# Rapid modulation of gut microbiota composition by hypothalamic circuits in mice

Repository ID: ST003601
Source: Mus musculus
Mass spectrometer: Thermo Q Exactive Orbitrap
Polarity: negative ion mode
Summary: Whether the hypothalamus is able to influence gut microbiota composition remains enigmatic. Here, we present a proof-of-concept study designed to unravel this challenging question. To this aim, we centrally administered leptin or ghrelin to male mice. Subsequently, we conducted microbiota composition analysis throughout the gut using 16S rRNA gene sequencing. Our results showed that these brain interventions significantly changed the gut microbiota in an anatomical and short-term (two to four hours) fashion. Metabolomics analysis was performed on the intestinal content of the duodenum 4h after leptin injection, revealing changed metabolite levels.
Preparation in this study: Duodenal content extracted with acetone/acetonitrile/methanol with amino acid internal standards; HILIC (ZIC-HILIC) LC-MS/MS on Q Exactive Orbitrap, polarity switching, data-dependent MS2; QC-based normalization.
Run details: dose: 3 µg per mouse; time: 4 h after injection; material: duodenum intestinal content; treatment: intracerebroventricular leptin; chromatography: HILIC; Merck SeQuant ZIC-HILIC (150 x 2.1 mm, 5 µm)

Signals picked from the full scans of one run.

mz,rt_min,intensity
362.164,3.34,1.2e5
325.184,3.34,1.1e5
100.005,3.34,1.1e5
179.039,3.34,1.1e5
160.062,3.34,1.0e5
206.050,3.34,9.9e4
221.031,3.34,9.4e4
136.893,3.34,9.0e4
251.059,3.34,8.7e4
517.284,3.34,8.3e4
461.207,3.34,7.7e4
114.021,3.34,7.4e4
370.133,3.34,7.3e4
190.019,3.34,7.1e4
156.006,3.34,7.0e4
290.107,3.34,6.0e4
175.003,3.34,5.0e4
152.000,3.34,4.8e4
721.482,3.34,4.6e4
115.041,3.34,4.3e4
111.010,3.34,4.2e4
214.019,3.40,5.3e5
695.468,3.40,4.3e5
262.068,3.40,4.2e5
241.012,3.40,3.6e5
169.052,3.40,3.4e5
723.498,3.40,3.4e5
144.925,3.40,2.9e5
698.371,3.40,2.6e5
96.010,3.40,2.4e5
218.013,3.40,2.4e5
238.021,3.40,2.2e5
553.336,3.40,2.1e5
444.207,3.40,1.8e5
218.997,3.40,1.6e5
599.343,3.40,1.5e5
84.010,3.40,1.3e5
155.875,3.40,1.3e5
139.005,3.40,1.2e5
166.016,3.40,1.2e5
